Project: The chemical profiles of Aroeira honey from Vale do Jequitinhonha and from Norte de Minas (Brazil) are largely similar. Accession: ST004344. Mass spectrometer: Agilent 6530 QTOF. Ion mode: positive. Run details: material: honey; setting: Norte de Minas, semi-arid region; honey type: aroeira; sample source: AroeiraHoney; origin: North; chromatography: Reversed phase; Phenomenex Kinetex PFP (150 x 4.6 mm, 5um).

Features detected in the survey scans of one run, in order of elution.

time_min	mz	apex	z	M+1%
3.03	180.975	1.7e3	-	-
3.03	259.041	1.4e3	-	-
3.03	279.042	1.2e3	-	-
3.03	130.049	1.1e3	-	-
3.03	102.997	1.0e3	-	-
3.04	249.044	1.2e3	-	-
3.04	419.315	9.9e2	-	-
3.04	172.098	3.4e3	-	-
3.04	146.088	2.6e3	-	-
3.04	144.066	2.1e3	-	-
3.04	252.956	1.7e3	-	-
3.04	212.923	1.3e3	-	-
3.04	417.049	1.1e3	-	-
3.04	261.031	1.1e3	-	-
3.04	110.009	1.1e3	-	-
3.04	427.071	1.0e3	-	-
3.05	275.074	3.0e3	-	-
3.06	393.298	2.0e3	-	-
3.06	114.064	1.5e3	-	-
3.06	261.093	1.3e3	-	-
3.06	174.987	1.2e3	-	-
3.06	291.116	1.0e3	-	-
3.06	511.164	9.3e2	-	-
3.06	233.139	8.7e2	-	-
3.07	244.942	1.7e3	-	-
3.07	142.949	1.4e3	-	-
3.07	353.303	9.6e2	-	-
3.07	302.084	8.8e2	-	-
3.07	202.109	8.7e2	-	-
3.08	240.942	2.5e3	-	-
3.08	377.105	1.3e3	-	-
3.08	113.000	1.2e3	-	-
3.08	198.966	1.0e3	-	-
3.09	415.077	1.2e3	-	-
3.10	314.085	2.1e3	-	-
3.10	332.971	1.2e3	-	-
3.10	127.073	1.2e3	-	-
3.10	100.957	1.1e3	-	-
3.10	407.117	3.2e3	1	20
3.10	298.116	1.7e3	-	-
3.10	109.051	1.1e3	-	-
3.10	114.970	1.1e3	-	-
3.11	114.092	1.4e3	-	-
3.11	144.980	1.1e3	-	-
3.11	182.998	9.6e2	-	-
3.11	102.943	9.1e2	-	-
3.12	198.969	1.1e3	-	-
3.12	193.928	9.6e2	-	-
3.12	128.108	9.2e2	-	-
3.13	318.129	1.2e3	-	-
3.13	441.801	9.6e2	-	-
3.14	279.158	1.4e3	-	-
3.14	122.969	1.3e3	-	-
3.14	182.962	9.5e2	-	-
3.14	112.993	8.9e2	-	-
3.15	289.090	1.5e3	-	-
3.15	111.045	1.5e3	-	-
3.15	272.962	1.3e3	-	-
3.15	261.097	1.2e3	-	-
3.15	239.016	1.2e3	-	-
3.15	383.076	1.1e3	-	-
3.15	445.798	1.1e3	-	-
3.15	233.136	9.4e2	-	-
3.15	161.065	2.1e3	-	-
3.15	309.127	1.2e3	-	-
3.15	215.015	8.9e2	-	-
3.16	142.945	1.1e3	-	-
3.16	242.064	1.1e3	-	-
3.17	302.141	3.0e3	-	-
3.17	196.953	1.3e3	-	-
3.17	282.143	1.1e3	-	-
3.18	236.151	2.4e3	-	-
3.19	161.067	2.2e3	-	-
3.19	286.091	1.2e3	-	-
3.19	205.063	1.1e3	-	-
3.19	241.026	1.1e3	-	-
3.19	106.971	1.0e3	-	-
3.19	270.099	8.9e2	-	-
3.20	236.148	2.3e3	-	-
3.20	130.991	1.9e3	-	-
3.20	191.037	1.8e3	-	-
3.20	246.136	1.1e3	-	-
3.20	234.987	1.1e3	-	-
3.21	198.112	1.6e3	-	-
3.21	258.111	1.3e3	-	-
3.21	219.050	1.1e3	-	-
3.21	414.270	2.2e3	-	-
3.21	146.080	1.1e3	-	-
3.21	142.990	9.0e2	-	-
3.23	212.925	1.1e3	-	-
3.23	288.107	1.0e3	-	-
3.24	359.095	1.5e3	-	-
3.24	143.019	1.2e3	-	-
3.25	246.132	1.4e3	-	-
3.25	136.991	9.9e2	-	-
3.26	298.106	1.2e3	-	-
3.26	207.031	1.1e3	-	-
3.26	427.075	9.4e2	-	-
3.26	152.983	1.4e3	-	-
3.26	137.964	1.2e3	-	-
3.26	182.035	9.8e2	-	-
3.26	245.120	9.0e2	-	-
3.27	186.971	1.5e3	-	-
3.27	303.142	8.7e2	-	-
3.27	218.934	8.5e2	-	-
3.28	193.930	1.1e3	-	-
3.28	122.058	1.0e3	-	-
3.28	124.961	1.0e3	-	-
3.28	332.969	8.6e2	-	-
3.29	122.969	1.3e3	-	-
3.29	275.076	1.1e3	-	-
3.29	150.113	9.9e2	-	-
3.29	110.955	9.2e2	-	-
3.30	329.172	1.1e3	-	-
3.30	250.086	1.1e3	-	-
3.31	261.093	2.4e3	-	-
3.31	124.991	1.2e3	-	-
3.31	135.046	8.7e2	-	-
3.31	261.096	2.7e3	-	-
3.31	259.080	2.3e3	-	-
3.31	122.053	1.3e3	-	-
3.31	116.932	9.0e2	-	-
3.32	142.086	2.9e3	-	-
3.32	157.006	1.9e3	-	-
3.32	126.969	1.2e3	-	-
3.33	464.375	1.7e3	-	-
3.33	381.087	1.5e3	-	-
3.33	243.941	9.2e2	-	-
3.34	219.047	1.7e3	-	-
3.34	441.804	1.3e3	-	-
3.34	217.069	1.2e3	-	-
3.34	154.975	9.4e2	-	-
3.34	241.029	8.9e2	-	-
3.36	142.947	1.1e3	-	-
3.37	333.116	3.4e3	-	-
3.37	200.129	3.0e3	-	-
3.37	424.181	2.8e3	-	-
3.37	130.087	2.7e3	-	-
3.37	312.114	2.6e3	-	-
3.37	380.193	1.8e3	-	-
3.37	136.077	1.7e3	-	-
3.37	506.187	1.6e3	-	-
3.37	509.146	1.6e3	-	-
3.37	158.999	1.4e3	-	-
3.37	349.108	1.3e3	-	-
3.37	361.112	1.2e3	-	-
3.37	160.133	1.0e3	-	-
3.37	488.177	9.6e2	-	-
3.37	393.103	9.6e2	-	-
3.37	123.044	9.1e2	-	-
3.37	396.139	9.0e2	-	-
3.37	182.081	3.4e3	-	-
3.37	476.138	3.3e3	1	35
3.37	192.066	3.3e3	-	-
3.37	142.050	2.6e3	-	-
3.37	437.126	2.5e3	-	-
3.37	405.127	1.9e3	-	-
3.37	303.069	1.7e3	-	-
3.37	210.077	1.7e3	-	-
3.37	460.155	1.6e3	-	-
3.37	525.143	1.5e3	-	-
3.37	317.119	1.5e3	-	-
3.37	107.050	1.1e3	-	-
3.37	180.066	1.1e3	-	-
3.37	212.924	1.1e3	-	-
3.37	292.142	1.1e3	-	-
3.37	689.213	1.1e3	-	-
3.37	243.939	8.5e2	-	-
3.38	282.115	1.9e3	-	-
3.38	331.102	1.8e3	-	-
3.38	398.157	1.8e3	-	-
3.38	158.119	1.3e3	-	-
3.38	164.072	1.0e3	-	-
3.38	116.929	9.6e2	-	-
3.39	158.155	1.7e3	-	-
3.39	102.128	1.4e3	-	-
3.39	315.156	1.1e3	-	-
3.40	105.033	1.1e3	-	-
3.40	146.086	1.0e3	-	-
3.40	311.136	8.6e2	-	-
3.40	156.960	8.6e2	-	-
3.41	127.073	1.0e3	-	-
3.41	109.102	8.9e2	-	-
3.42	154.977	9.6e2	-	-
3.42	353.302	9.5e2	-	-
3.42	158.997	1.3e3	-	-
3.42	104.009	1.2e3	-	-
3.42	133.926	1.2e3	-	-
3.42	114.065	1.1e3	-	-
3.43	109.944	1.7e3	-	-
3.43	382.149	1.4e3	-	-
3.43	234.991	1.0e3	-	-
3.43	146.082	1.0e3	-	-
3.43	101.060	9.5e2	-	-
3.44	260.115	1.1e3	-	-
3.44	176.081	9.5e2	-	-
3.46	126.968	1.1e3	-	-
3.46	254.993	9.5e2	-	-
3.46	161.062	9.0e2	-	-
3.47	116.071	3.3e3	-	-
3.47	381.089	1.3e3	-	-
3.47	142.907	1.2e3	-	-
3.47	218.933	8.8e2	-	-
3.48	105.071	1.1e3	-	-
3.48	142.950	1.0e3	-	-
3.48	318.126	8.6e2	-	-
3.48	114.067	8.7e2	-	-
3.49	204.056	1.3e3	-	-
3.49	114.950	1.0e3	-	-
3.50	105.036	1.2e3	-	-
3.50	219.046	1.1e3	-	-
3.50	144.979	1.1e3	-	-
3.52	133.927	1.6e3	-	-
3.52	180.973	1.4e3	-	-
3.53	212.924	1.2e3	-	-
3.53	114.947	9.6e2	-	-
3.53	311.141	8.5e2	-	-
3.53	398.201	1.0e3	-	-
3.53	132.005	9.5e2	-	-
3.53	297.239	9.2e2	-	-
3.53	144.102	9.0e2	-	-
3.54	142.946	1.1e3	-	-
3.54	294.100	9.4e2	-	-
3.54	141.958	9.4e2	-	-
3.55	196.951	1.0e3	-	-
3.55	134.942	8.8e2	-	-
3.57	216.980	9.5e2	-	-
3.57	383.154	8.8e2	-	-
3.57	114.971	8.6e2	-	-
3.58	240.945	2.1e3	-	-
3.58	141.003	1.4e3	-	-
3.58	174.968	9.2e2	-	-
3.58	198.930	9.0e2	-	-
3.58	109.944	2.7e3	-	-
3.58	125.928	1.3e3	-	-
3.58	243.942	8.6e2	-	-
3.59	122.097	1.7e3	-	-
3.59	371.316	8.5e2	-	-
3.60	121.029	3.3e3	-	-
3.60	167.034	1.5e3	-	-
3.60	179.071	1.4e3	-	-
3.60	255.267	9.6e2	-	-
3.60	338.345	8.9e2	-	-
3.61	315.158	1.8e3	-	-
3.61	110.071	1.7e3	-	-
3.61	329.173	1.6e3	-	-
3.61	140.985	1.1e3	-	-
3.61	254.994	1.0e3	-	-
3.61	271.266	1.0e3	-	-
3.64	161.062	1.5e3	-	-
3.64	218.932	9.8e2	-	-
3.64	137.046	1.8e3	-	-
3.64	274.094	1.2e3	-	-
3.64	318.132	1.1e3	-	-
3.65	391.285	2.7e3	-	-
3.65	238.072	2.3e3	-	-
3.65	100.932	2.1e3	-	-
3.65	105.034	1.6e3	-	-
3.65	174.970	1.3e3	-	-
3.65	256.084	1.2e3	-	-
3.66	943.988	9.6e2	-	-
3.66	383.153	8.5e2	-	-
3.67	127.073	1.4e3	-	-
3.67	270.965	9.1e2	-	-
3.68	130.050	3.0e3	-	-
3.68	219.048	1.7e3	-	-
3.68	150.112	1.5e3	-	-
3.68	134.061	8.6e2	-	-
3.68	329.089	8.6e2	-	-
3.69	441.804	1.4e3	-	-
3.69	122.055	1.2e3	-	-
3.69	419.314	9.4e2	-	-
3.69	140.956	2.3e3	-	-
3.69	234.148	1.6e3	-	-
3.69	158.997	1.1e3	-	-
3.69	241.029	1.0e3	-	-
3.69	110.957	9.2e2	-	-
3.70	157.008	1.9e3	-	-
3.70	152.981	1.7e3	-	-
3.70	392.287	8.9e2	-	-
3.70	223.065	8.9e2	-	-
3.71	241.945	2.5e3	-	-
3.71	126.951	1.3e3	-	-
3.71	142.948	8.6e2	-	-
3.72	114.067	9.6e2	-	-
3.73	393.298	2.3e3	1	31
3.73	122.967	1.9e3	-	-
3.73	279.160	1.8e3	-	-
3.73	297.240	1.7e3	-	-
3.73	161.060	1.7e3	-	-
3.73	245.081	1.2e3	-	-
3.73	111.044	1.2e3	-	-
3.73	109.101	1.1e3	-	-
3.73	303.144	8.7e2	-	-
3.74	122.097	2.9e3	-	-
3.74	273.183	1.2e3	-	-
3.74	125.929	1.1e3	-	-
3.74	263.235	9.6e2	-	-
3.74	138.056	9.4e2	-	-
3.75	255.271	9.5e2	-	-
3.75	392.291	1.1e3	-	-
3.76	254.996	9.7e2	-	-
3.76	255.268	9.3e2	-	-
3.76	135.118	8.8e2	-	-
3.77	193.929	1.5e3	-	-
3.77	114.951	9.4e2	-	-
3.77	235.013	9.3e2	-	-
3.78	329.084	1.4e3	-	-
3.78	353.303	1.1e3	-	-
3.78	115.930	9.0e2	-	-
3.80	174.992	1.8e3	-	-
3.80	122.949	9.4e2	-	-
3.80	142.996	9.0e2	-	-
3.80	104.008	1.3e3	-	-
3.80	115.040	9.3e2	-	-
3.81	115.038	9.4e2	-	-
3.82	279.159	1.7e3	-	-
3.82	166.957	1.5e3	-	-
3.82	130.993	1.1e3	-	-
3.82	382.151	1.0e3	-	-
3.84	152.982	1.6e3	-	-
3.84	116.071	1.4e3	-	-
3.84	141.005	1.3e3	-	-
3.84	271.264	9.2e2	-	-
3.86	204.055	1.1e3	-	-
3.86	419.317	9.4e2	-	-
3.87	120.954	2.9e3	-	-
3.87	339.127	2.3e3	-	-
3.88	124.960	1.0e3	-	-
3.89	113.035	1.8e3	-	-
3.89	275.110	1.0e3	-	-
3.89	381.103	9.1e2	-	-
3.90	265.025	1.3e3	-	-
3.90	124.040	9.9e2	-	-
3.90	233.137	8.6e2	-	-
3.91	102.944	1.3e3	-	-
3.91	126.950	1.0e3	-	-
3.91	218.933	9.6e2	-	-
3.91	179.072	9.0e2	-	-
3.91	338.344	8.7e2	-	-
3.91	111.046	9.7e2	-	-
3.91	223.064	9.4e2	-	-
3.93	105.035	1.1e3	-	-
3.95	137.046	1.8e3	-	-
3.95	445.796	1.1e3	-	-
3.95	141.959	9.8e2	-	-
3.96	149.062	1.4e3	-	-
3.96	140.986	8.7e2	-	-
3.97	419.314	9.0e2	-	-
3.97	154.975	8.6e2	-	-
3.98	175.920	1.5e3	-	-
3.98	109.029	1.3e3	-	-
3.98	317.002	1.1e3	-	-
3.98	212.925	9.0e2	-	-
3.98	114.970	8.7e2	-	-
3.99	186.968	1.1e3	-	-
3.99	109.102	9.2e2	-	-
3.99	160.114	8.5e2	-	-
4.00	198.932	1.1e3	-	-
4.00	120.908	1.0e3	-	-
4.00	144.102	9.5e2	-	-
4.01	279.160	1.7e3	-	-
4.01	109.944	1.6e3	-	-
4.01	414.271	1.4e3	-	-
4.02	132.003	8.9e2	-	-
4.03	241.029	9.3e2	-	-
4.03	156.959	8.7e2	-	-
4.04	110.069	1.5e3	-	-
4.04	111.044	1.2e3	-	-
4.04	218.933	1.1e3	-	-
4.04	145.008	8.9e2	-	-
4.05	381.101	9.9e2	-	-
4.06	105.036	1.8e3	-	-
4.06	441.297	1.2e3	-	-
4.07	297.242	1.0e3	-	-
4.07	265.023	1.5e3	-	-
4.07	407.114	8.6e2	-	-
4.08	141.959	1.1e3	-	-
4.08	216.123	1.0e3	-	-
4.10	297.239	1.1e3	-	-
4.10	106.973	8.5e2	-	-
4.11	100.957	1.7e3	-	-
4.11	115.039	1.1e3	-	-
4.11	126.968	1.1e3	-	-
4.11	392.286	8.8e2	-	-
4.12	174.990	1.2e3	-	-
4.12	207.031	1.1e3	-	-
4.12	114.949	8.9e2	-	-
4.12	241.944	2.2e3	-	-
4.12	122.055	1.2e3	-	-
4.12	127.072	1.1e3	-	-
4.12	112.997	1.1e3	-	-
4.13	419.317	1.2e3	1	38
4.14	114.065	1.3e3	-	-
4.14	170.993	1.0e3	-	-
4.14	180.977	9.0e2	-	-
4.15	166.959	1.8e3	-	-
4.15	234.148	1.4e3	-	-
4.15	144.102	8.5e2	-	-
4.16	140.957	2.3e3	-	-
